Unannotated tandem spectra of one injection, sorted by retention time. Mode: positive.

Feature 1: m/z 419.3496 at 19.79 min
(384.183, 2)  (363.182, 6)  (359.281, 3)  (307.061, 5)  (251.009, 3)  (166.981, 7)  (148.993, 92)  (117.049, 3)  (85.055, 43)  (71.060, 100)  (69.027, 2)  (57.026, 41)

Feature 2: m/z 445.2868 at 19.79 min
(427.339, 19)  (389.135, 14)  (358.967, 81)  (341.048, 15)  (333.180, 17)  (239.057, 11)  (233.144, 19)  (204.117, 52)  (203.121, 100)  (186.154, 21)  (185.091, 27)  (166.976, 16)  (149.097, 22)  (139.139, 15)  (91.050, 17)  (73.072, 22)  (71.074, 15)  (57.000, 15)

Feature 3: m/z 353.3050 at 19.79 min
(353.305, 100)  (335.269, 9)  (297.159, 30)  (241.084, 22)  (128.989, 28)  (123.075, 11)  (121.112, 8)  (111.100, 75)  (101.112, 78)  (99.042, 12)  (97.081, 10)  (95.118, 11)  (85.092, 11)  (83.033, 29)  (70.985, 13)  (68.984, 7)  (57.004, 44)  (54.994, 20)

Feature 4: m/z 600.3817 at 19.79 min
(459.247, 4)  (439.242, 2)  (403.363, 7)  (347.221, 18)  (314.158, 3)  (291.246, 2)  (142.075, 100)  (87.977, 12)

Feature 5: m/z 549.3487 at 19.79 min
(531.452, 8)  (513.375, 4)  (493.319, 3)  (489.474, 5)  (437.327, 4)  (437.002, 4)  (314.326, 6)  (254.118, 76)  (236.011, 80)  (216.066, 100)  (214.072, 9)  (196.038, 52)  (184.128, 3)  (176.033, 6)  (149.178, 3)  (148.029, 8)  (133.036, 6)  (109.133, 3)

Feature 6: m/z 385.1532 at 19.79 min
(331.120, 40)  (301.101, 25)  (299.048, 23)  (297.011, 20)  (241.122, 44)  (239.073, 27)  (229.206, 15)  (227.039, 100)  (226.070, 31)  (225.029, 57)  (223.136, 25)  (222.196, 15)  (221.152, 22)  (168.978, 11)  (167.033, 19)  (148.961, 32)  (91.041, 31)  (73.014, 29)

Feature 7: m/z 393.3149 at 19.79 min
(376.382, 3)  (366.320, 8)  (338.175, 4)  (310.699, 4)  (310.187, 100)  (309.299, 22)  (254.162, 27)  (253.253, 16)  (215.195, 3)  (202.113, 3)  (201.092, 4)  (195.140, 4)  (151.032, 7)  (149.988, 4)  (148.964, 6)  (95.052, 3)  (85.029, 4)  (57.029, 14)

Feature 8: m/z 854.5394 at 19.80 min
(654.551, 5)  (550.337, 5)  (370.392, 8)  (369.331, 13)  (368.354, 5)  (354.378, 2)  (354.026, 3)  (341.001, 3)  (222.090, 6)  (184.081, 100)  (125.061, 2)

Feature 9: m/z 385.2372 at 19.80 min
(385.240, 47)  (367.349, 5)  (313.075, 4)  (299.097, 23)  (295.065, 13)  (239.031, 47)  (227.024, 17)  (225.070, 100)  (221.125, 38)  (167.024, 15)  (160.007, 4)  (149.030, 18)  (123.104, 3)  (102.091, 3)  (99.014, 13)  (91.019, 16)  (73.016, 17)  (56.971, 3)

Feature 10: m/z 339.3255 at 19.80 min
(339.326, 100)  (321.282, 10)  (311.245, 10)  (283.122, 59)  (228.136, 6)  (213.175, 6)  (135.138, 8)  (123.016, 7)  (111.116, 7)  (109.096, 5)  (95.002, 11)  (85.058, 8)  (83.052, 13)  (81.049, 11)  (71.006, 8)  (69.029, 12)  (56.935, 14)  (54.909, 5)

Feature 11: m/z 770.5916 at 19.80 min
(490.331, 3)  (489.888, 4)  (413.932, 4)  (413.267, 100)  (380.376, 6)  (368.398, 8)  (312.351, 3)  (311.222, 4)  (310.149, 6)  (305.127, 3)  (301.175, 3)  (292.353, 3)  (267.290, 6)  (185.007, 3)  (184.096, 58)  (102.067, 4)  (83.049, 3)  (81.003, 7)

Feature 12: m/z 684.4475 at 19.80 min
(569.637, 22)  (429.342, 22)  (429.028, 48)  (385.247, 15)  (359.171, 67)  (358.763, 46)  (355.049, 68)  (299.199, 17)  (239.088, 32)  (224.984, 22)  (166.948, 25)  (148.999, 45)  (133.091, 46)  (129.064, 16)  (119.070, 100)  (111.033, 27)  (73.026, 24)  (68.990, 16)

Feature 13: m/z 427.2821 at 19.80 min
(347.182, 5)  (327.226, 6)  (326.720, 4)  (297.090, 17)  (295.122, 8)  (281.081, 12)  (279.067, 10)  (265.116, 12)  (228.959, 32)  (215.005, 9)  (213.027, 7)  (203.147, 100)  (202.199, 4)  (197.069, 5)  (185.158, 30)  (97.115, 4)  (81.110, 5)  (57.062, 9)

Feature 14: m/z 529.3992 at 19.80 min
(510.377, 18)  (493.454, 4)  (472.424, 7)  (328.213, 4)  (273.012, 9)  (272.176, 5)  (271.152, 7)  (225.040, 4)  (201.076, 4)  (184.061, 100)  (181.124, 7)  (111.056, 5)  (109.050, 5)  (96.971, 5)  (95.078, 6)  (89.022, 7)  (86.099, 6)  (85.036, 7)

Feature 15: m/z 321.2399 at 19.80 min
(303.275, 7)  (265.099, 100)  (261.093, 8)  (209.083, 8)  (181.168, 5)  (151.199, 5)  (149.042, 7)  (125.059, 5)  (123.063, 12)  (121.084, 6)  (111.115, 6)  (109.096, 9)  (99.085, 17)  (97.102, 9)  (95.077, 12)  (83.000, 6)  (68.939, 6)  (56.959, 23)

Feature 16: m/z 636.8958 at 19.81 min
(581.593, 20)  (581.205, 100)  (554.940, 57)  (525.135, 52)  (512.779, 34)  (511.909, 21)  (499.751, 32)  (496.748, 32)  (486.000, 23)  (484.689, 34)  (470.893, 53)  (442.723, 29)  (429.023, 32)  (412.856, 30)  (402.759, 19)  (401.995, 21)  (386.751, 36)  (385.046, 21)

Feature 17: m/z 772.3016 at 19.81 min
(728.344, 5)  (702.319, 3)  (534.012, 43)  (490.048, 100)  (294.282, 19)  (268.305, 30)  (239.007, 3)  (224.244, 3)  (221.144, 3)  (184.078, 8)  (168.131, 3)  (154.137, 4)  (140.102, 4)  (126.087, 3)  (111.141, 9)  (97.060, 19)  (73.941, 7)  (71.020, 6)

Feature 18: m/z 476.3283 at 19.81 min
(460.340, 27)  (404.266, 74)  (403.292, 15)  (370.208, 26)  (348.220, 100)  (347.154, 42)  (299.977, 20)  (299.020, 16)  (296.092, 20)  (295.146, 12)  (240.032, 25)  (239.072, 20)  (226.114, 16)  (225.096, 19)  (222.080, 16)  (221.084, 19)  (167.008, 14)  (149.062, 18)

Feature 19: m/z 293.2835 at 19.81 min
(237.127, 11)  (197.044, 13)  (195.081, 15)  (153.147, 10)  (149.000, 31)  (123.036, 100)  (121.159, 10)  (111.085, 9)  (109.119, 11)  (100.976, 33)  (97.120, 19)  (95.111, 19)  (85.048, 20)  (83.105, 19)  (81.091, 13)  (71.003, 12)  (69.066, 20)  (56.973, 22)

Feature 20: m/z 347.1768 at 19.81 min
(291.155, 63)  (235.099, 100)  (95.079, 5)  (56.954, 20)

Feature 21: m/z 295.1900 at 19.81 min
(228.984, 3)  (227.003, 15)  (225.047, 100)  (95.103, 2)  (91.030, 21)  (73.008, 20)  (57.032, 7)

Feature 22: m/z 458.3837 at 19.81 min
(405.383, 9)  (402.191, 26)  (315.202, 13)  (311.176, 9)  (308.292, 55)  (203.147, 47)  (199.125, 19)  (185.158, 15)  (181.022, 45)  (143.057, 11)  (133.115, 12)  (127.108, 100)  (121.045, 17)  (118.953, 10)  (109.147, 27)  (89.043, 11)  (88.101, 8)  (71.010, 13)

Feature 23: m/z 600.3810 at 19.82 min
(583.435, 10)  (545.517, 4)  (489.407, 5)  (403.214, 10)  (355.885, 5)  (348.301, 6)  (347.333, 12)  (299.121, 5)  (201.011, 12)  (143.074, 31)  (142.072, 100)  (135.058, 5)  (133.064, 7)  (124.834, 4)  (119.997, 8)  (111.140, 4)  (88.058, 11)  (81.031, 4)

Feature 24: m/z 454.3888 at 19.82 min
(436.313, 9)  (394.403, 100)  (313.382, 5)  (297.231, 4)  (239.175, 12)  (188.019, 50)  (170.214, 6)  (160.053, 15)  (130.076, 31)  (123.095, 29)  (109.060, 5)  (95.059, 6)  (85.040, 9)  (83.042, 6)  (80.979, 7)  (76.025, 6)  (71.042, 3)  (57.994, 5)

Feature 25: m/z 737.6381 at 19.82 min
(719.790, 18)  (719.294, 11)  (693.650, 15)  (692.196, 15)  (678.578, 17)  (613.619, 23)  (507.266, 13)  (436.435, 16)  (423.294, 17)  (380.826, 15)  (380.450, 94)  (380.106, 100)  (355.937, 11)  (340.286, 40)  (264.187, 14)  (227.154, 11)  (183.974, 16)  (102.049, 19)

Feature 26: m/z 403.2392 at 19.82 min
(348.240, 100)  (347.164, 25)  (300.991, 15)  (299.074, 11)  (297.092, 44)  (292.108, 89)  (291.160, 40)  (240.964, 32)  (239.112, 19)  (236.007, 31)  (235.034, 33)  (226.900, 51)  (226.000, 16)  (225.018, 23)  (223.034, 35)  (221.059, 12)  (148.990, 12)  (57.005, 11)

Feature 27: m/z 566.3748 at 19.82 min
(549.234, 16)  (548.412, 14)  (531.803, 13)  (530.535, 17)  (526.521, 13)  (510.330, 18)  (507.226, 23)  (366.288, 33)  (341.092, 13)  (314.264, 13)  (253.978, 99)  (236.058, 100)  (216.047, 63)  (196.034, 38)  (184.082, 27)  (133.064, 13)  (123.051, 16)  (104.077, 27)

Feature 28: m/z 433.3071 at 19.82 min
(415.196, 6)  (377.210, 100)  (356.349, 3)  (321.128, 59)  (265.040, 16)  (148.997, 9)  (141.085, 5)  (136.069, 8)  (135.013, 17)  (121.071, 3)  (120.062, 27)  (119.017, 49)  (95.113, 5)  (84.990, 9)  (80.996, 3)  (71.050, 10)  (69.073, 5)  (56.981, 8)

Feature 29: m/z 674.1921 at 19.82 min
(630.225, 7)  (534.051, 37)  (490.091, 100)  (310.372, 4)  (214.130, 4)  (196.176, 9)  (170.183, 18)  (140.065, 3)  (126.081, 3)  (111.102, 6)  (97.065, 26)  (83.058, 17)  (73.957, 7)  (71.070, 3)  (69.018, 11)

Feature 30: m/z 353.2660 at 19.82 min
(353.262, 100)  (335.290, 12)  (297.144, 18)  (240.949, 8)  (128.990, 19)  (110.998, 67)  (109.085, 12)  (101.138, 62)  (100.012, 10)  (99.059, 12)  (97.036, 9)  (95.056, 10)  (85.104, 11)  (83.031, 21)  (81.015, 12)  (70.928, 23)  (56.975, 32)  (54.912, 20)

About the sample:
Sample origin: Homo sapiens
Instrument: Orbitrap Eclipse
Preparation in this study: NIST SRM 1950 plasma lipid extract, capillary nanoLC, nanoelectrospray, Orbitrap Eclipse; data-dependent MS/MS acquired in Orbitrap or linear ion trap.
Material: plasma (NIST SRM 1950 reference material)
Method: MS/MS in quadrupole linear ion trap
Study: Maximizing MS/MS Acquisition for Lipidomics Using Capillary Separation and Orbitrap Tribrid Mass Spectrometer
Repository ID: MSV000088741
